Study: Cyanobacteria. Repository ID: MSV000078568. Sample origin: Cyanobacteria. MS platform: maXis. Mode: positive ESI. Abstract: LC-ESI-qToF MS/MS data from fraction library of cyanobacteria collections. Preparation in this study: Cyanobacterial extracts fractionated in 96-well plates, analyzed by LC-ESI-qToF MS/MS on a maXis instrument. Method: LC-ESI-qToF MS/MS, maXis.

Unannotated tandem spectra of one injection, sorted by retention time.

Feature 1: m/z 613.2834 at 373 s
strong (>30%): 335.1250 336.1261
medium (5-30%): 301.1402 302.1415
weak (<5%): 337.1273 541.3224 570.1399

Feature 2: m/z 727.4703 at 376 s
strong (>30%): 641.3520 723.5042 340.2934 335.1221 651.9833 245.1342 270.9777 435.2378 418.5037 599.2751 155.0699 518.3271 681.3220 573.3369 314.2789 447.2520 566.6139 707.4739 724.6115 199.0968 307.1368 419.1953 515.3005 628.3835 197.1222 226.9536 378.9052 454.0623 678.0480 723.4101 281.1451 343.1740 656.3726 709.3702 243.1172 271.1448

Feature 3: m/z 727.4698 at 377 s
strong (>30%): 727.4592
weak (<5%): 301.1415 245.1406 723.5096 155.0675 724.5130 671.8286 213.1120 529.5196 725.3665 222.9705 375.1494 684.7291 176.0441 211.1381 230.1083 105.0697 222.9111 243.9403 323.1862 591.2493 523.3507 592.1788 626.9081 645.2680 227.1293 304.1552 156.0753 670.4005 704.0060 149.0553 215.0863 246.1397 451.2257 552.2672 175.1211

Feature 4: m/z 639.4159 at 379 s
strong (>30%): 639.4074
weak (<5%): 553.2944 391.1831 271.1485 347.1677 554.3006 217.0523 294.9523 361.3181 555.3015 518.5182 549.8010 623.8231 199.0912 308.9361 445.3397 577.2232 365.1357 324.9204 419.2049 171.0552 200.1011 227.1273 460.1517 618.5455 193.0808 226.9482 381.0782 554.9976 331.1814 360.1804 375.1809 413.2082 393.8642 445.9783 465.2072

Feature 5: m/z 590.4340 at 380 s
strong (>30%): 573.4081 590.4266 574.4036 505.8488 230.1115 177.1205 352.1878 391.6988 236.8990 315.1266 191.1086
medium (5-30%): 301.1503 577.8162 191.1416 570.3015 512.3328 165.0980 562.7037 582.8645 248.2021 369.8835 208.0697 247.2038 588.3740 307.2035 311.1928 228.0452 288.9235 320.8651 548.9987 551.0990 277.1738

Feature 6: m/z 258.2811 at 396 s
strong (>30%): 215.0366 256.2538 98.9123 208.1069 256.0838 173.0572 131.0909 147.9833 217.0873 229.1041 193.9582 256.2985 195.1741 218.1206 240.1352 179.9577 197.0190 174.0036 217.8650 170.0155 213.0248 160.9788 189.0452 201.1297 141.0908 199.9714 168.9247 240.2616 240.9902 231.1669

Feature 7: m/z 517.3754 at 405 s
strong (>30%): 515.3172
medium (5-30%): 357.2950 265.2494 283.2547 447.0291 107.0855 157.0963 391.0130 422.9860 269.9893 339.2838 471.4342 259.1426 498.4987 121.1034 238.9677 487.2633 347.2155 386.2935 453.2062 255.0486 429.2797 475.1967 196.9770 266.2581 397.2280 420.8317 453.0536 139.1120 514.3072 227.9517 289.2446 290.1422 135.0532 174.9736 264.1256

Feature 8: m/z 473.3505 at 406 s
strong (>30%): 365.3806 273.1081 457.3039 119.0839 470.6913 245.1571 373.7129 107.0845 197.1279 405.2006 136.9679 471.2653 313.2778 392.8849 279.1233 453.2698 432.1255 471.3528 277.1552 375.2379 200.9560 339.2077 427.3234 465.1809 407.3386 434.0306 199.0971 345.1826 394.1047 397.8788 425.3059 429.8325 435.2545 442.8564 181.1209 188.9138

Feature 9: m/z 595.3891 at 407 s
strong (>30%): 595.3813
medium (5-30%): 385.2852 402.7567 261.1071 327.9333 142.0593 429.2923 534.2747 227.1893 349.1690 322.8393 454.8687 258.1537 389.1937 415.2047 465.3314 276.2680 292.9355 384.2586 519.2387 276.9598 293.2081 327.0761 331.1667 421.1954 563.5394 323.6551 516.3178 552.2112 565.1183 97.1292 136.0519 158.9978 226.9554 290.8853 438.1909

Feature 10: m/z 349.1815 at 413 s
strong (>30%): 270.3164 347.2235 221.1120 347.1804
medium (5-30%): 133.1175 277.1520 272.9340 242.9809 300.7670 260.1714 261.1489 277.0824 169.0180 219.1351 302.1749 331.6776 345.2099 315.9820 255.0265 273.1708 220.1741 230.9000 281.9034 289.2177 314.0887 149.0967 264.9026 148.0076 327.4074 156.1077 222.1185 271.3232 275.1957 234.0192 193.9278 305.1975

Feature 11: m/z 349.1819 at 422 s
strong (>30%): 270.3131 303.1674 347.2205 301.1536 271.2270 269.1693 149.1915 329.2356 291.1841 315.1088 287.1299 282.7393 214.9158 235.1326 347.1883 197.1280 241.1355 257.1794 271.1214 345.2272 149.0189 230.8818 327.1949 175.1106 208.1472 290.1424 318.1294 215.1097 231.9081 311.1821 347.1378 346.1485 321.1663 271.3264

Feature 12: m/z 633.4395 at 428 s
strong (>30%): 631.4139 158.9645 630.9338 576.3005 362.9237 226.9513 538.2151 459.2256 235.1500 589.7988 390.2506 603.2088 437.1335 165.1286 447.0631 243.8876 306.2205 121.0641 159.0756 297.1745 331.1668 380.2665 199.1141 430.9128 495.1146
medium (5-30%): 135.0509 350.9116 351.2621 530.1291 549.3995 271.2102 273.1773 417.1658 596.4193 618.2780 631.4710

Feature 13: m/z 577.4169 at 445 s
strong (>30%): 397.3443 398.3491
medium (5-30%): 575.4087 415.3611 575.7797 262.9852 519.5016 438.8868 155.9883 238.9248 130.0358 157.0977 349.2098 259.1075 512.8326 265.0904 235.1316 397.2401 371.1819 379.3355 255.1154 312.1939 313.2638 477.8164 163.1398 361.2498 555.2598 330.3125 380.3052 452.1816 507.2684 536.7385 540.3130 139.1097 226.9435 416.3638

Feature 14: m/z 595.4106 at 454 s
strong (>30%): 317.1772
medium (5-30%): 335.1864 318.1836 336.1957 353.1819 263.1219 358.2098
weak (<5%): 248.1297 459.1738

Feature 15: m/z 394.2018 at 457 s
strong (>30%): 353.1711
medium (5-30%): 354.1751 271.0923 317.1876 189.0156 240.1781 242.2118 318.1823 303.2185 324.2003 314.1729 331.1772
weak (<5%): 334.1645 351.0602 264.9379 133.0944 323.1930 350.8887 188.9875 266.0761 124.0048 335.1863 355.1766 377.2604 392.3128 317.1624 323.2252 354.0595

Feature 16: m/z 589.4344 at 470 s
strong (>30%): 411.3604 412.3619
medium (5-30%): 429.3727 394.3618 413.3672 317.9945 430.3886 412.2457 107.0825 159.1158 163.1125 469.2376 266.9016 169.0024 428.2662 520.0054 147.1107 324.6906 157.0963 211.1439 393.3507 163.1458 519.0074 587.4426 506.1127 213.1585 121.1057 156.0927 189.1492 221.2216 201.1326 288.9199 362.2036 133.0601 397.2441 409.9457

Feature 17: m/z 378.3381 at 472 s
strong (>30%): 324.1950 324.6951
medium (5-30%): 293.1751 325.6965 315.6962 315.1842 315.3032 333.2038 107.0866 158.9971 351.2100 271.2041 342.1908 325.1901 311.1821 316.1908 147.0866 131.0773 245.1854 267.0773 292.1052 145.0974 197.1309 326.6968 134.9377 176.1181 208.1243 267.2139 148.9339 317.1825 375.2483
weak (<5%): 175.1148

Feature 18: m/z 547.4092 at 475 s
strong (>30%): 293.1779 311.1885
medium (5-30%): 312.1924 294.1819 329.1985 547.4081 545.3554 175.1265 545.3988 231.0846 467.5581 189.0125 352.2477 297.1741 314.2053 489.3484 491.2830 298.0467 309.1740 222.0890 347.2567 330.2007 544.4849 313.1972 314.2370 426.1194 527.1779 295.1780

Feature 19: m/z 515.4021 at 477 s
strong (>30%): 350.2556 350.7604
medium (5-30%): 515.4023 231.1379 131.0019 351.2579 371.7627 112.0300 223.0457 387.2393 107.0474 350.3972 219.1417 231.2629 258.2496 306.7917 314.2861 331.2173 388.2471 351.7627 354.2784 377.9221 299.0952 95.0826 295.1954 512.3063 213.0422 226.9523 242.8753 296.1957 149.0140 313.0948 313.2047 313.2693 474.1605 239.2417

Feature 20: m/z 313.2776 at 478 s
strong (>30%): 257.2431 311.1859 239.2317 200.9069 295.1935 132.0497 258.8897 298.2183 172.9996 185.1228 236.1275 296.1973 266.2258 263.9511 137.1217 284.1867 151.1179 292.1901 123.1135 311.2521 275.2667 109.0988 257.1443 110.9723 212.1254 271.9082 193.0724 228.1142 241.1057 256.2388 266.1576 276.2350

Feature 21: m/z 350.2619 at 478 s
strong (>30%): 313.2027 295.1921 131.0009 331.2138 231.1398 331.2797 313.2694 314.2028 296.1952 150.0190
medium (5-30%): 330.1570 112.0293 297.1813 223.0521 307.0010 240.1229 272.1717 271.0939 332.2186 149.0064 218.1677 239.2356 120.9437 314.2733 309.1471 97.0978 135.0810 168.9791 240.2419 223.0924 293.1945 251.1860 313.7008 327.1642

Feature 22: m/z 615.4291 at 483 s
strong (>30%): 615.4214
medium (5-30%): 203.0579 613.3568 112.0167 454.6649 304.2697 128.0643 415.3749 613.9060 156.0877 558.4766 362.1845 609.5842 408.7255 503.0949 414.7951 526.1406 414.2116 507.1383 199.1561 205.0862 420.2686 235.2415 237.1622 570.0063 266.0763 501.2085 548.8426 135.0555 253.1041 527.8218 176.1153 288.9300 595.3745 159.0806 332.2322

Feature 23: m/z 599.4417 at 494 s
strong (>30%): 319.1937 337.2038
medium (5-30%): 320.1964 338.2057 599.4346 355.2139 360.2166 321.1933
weak (<5%): 461.1785 339.2170 285.3254 530.3631 205.1577 270.3037 324.2607 467.3086

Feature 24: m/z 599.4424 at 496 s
strong (>30%): 319.1936 337.2039
medium (5-30%): 320.1957 599.4351 338.2108 150.0728 173.0993 338.9480 169.0957 318.7548 319.1493 359.1426 373.7635 339.2082 321.2088 356.2069 426.7689 201.1272 185.8711 335.1883 355.2187 341.2037 495.3276 143.0836 334.1907 395.3231 571.6047 280.1687 325.2112 370.2551 195.0965 541.0356 597.3242
weak (<5%): 303.2145

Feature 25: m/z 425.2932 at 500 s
strong (>30%): 288.9231 423.2767 387.1779 423.7775 367.2696 65.8930 180.1845 294.1559 257.1855 112.9601 240.8201 303.2290 403.8394 191.1441 293.1703 397.8270 405.3125 342.1461 261.8534 375.3456 338.1893 360.2968 369.3167 384.9998 263.1270 319.1913 127.1111 371.2161 365.1369 406.2666 411.3783 423.2109 109.1038 220.9321 346.8557 95.0845

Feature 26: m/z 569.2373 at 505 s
strong (>30%): 226.9475 518.3221 380.7161 247.1238 335.1109 217.1808 567.5897 196.2094 199.1446 243.1728 551.3641 531.3155 449.3036 350.8811 358.2483 456.7800 232.9726 534.3198 261.7695 356.9161 362.9211 498.3160 564.9424
medium (5-30%): 430.9116

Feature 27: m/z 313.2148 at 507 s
strong (>30%): 311.1731 311.2573 233.2177 311.1335 241.1227 229.0345 126.1012 134.8288 135.0507 201.1012 107.0843 123.1155 251.2299 171.1381 121.0989 293.2792 250.1080 285.0659 158.1279 183.1646 195.1766 242.1684 181.1555 267.2752 252.2335

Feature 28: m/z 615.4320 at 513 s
strong (>30%): 615.4228
medium (5-30%): 613.8907 613.3904 145.1067 201.1662 420.3988 256.3181 321.2140 363.2645 132.9819 330.2254 431.2857 612.3975 175.1262 577.4469 593.8453 414.3733 414.8659 163.1117 201.1295 226.9569 494.9102 584.2961 148.0824 423.2436 548.0795 584.8730 547.3715 612.4445 489.3255 516.8102 612.8951 497.1574 576.2615 607.9094 221.1169

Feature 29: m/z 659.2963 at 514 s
strong (>30%): 659.2867
medium (5-30%): 657.4255 612.2851 362.9388 325.6668 373.1478 588.2531 311.2067 527.0269 286.9175 418.8910 453.8380 248.0700 377.2068 461.3988 531.2293 551.1128 591.4092 628.9130 627.3170 485.1748 628.4141 640.3890 263.1370 341.8594 232.8880 359.1913 612.9698 613.0437 639.5986 657.3591 131.1297 144.0659 242.7421 271.1647 398.2841

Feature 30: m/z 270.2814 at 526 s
strong (>30%): 203.1402 253.1768 187.0800 229.2214 45.9550 170.9872 185.0035 251.2299 166.1555 169.0514 149.1354 213.1583 223.2038 228.2372 132.9865 180.1445 194.9849 220.0908
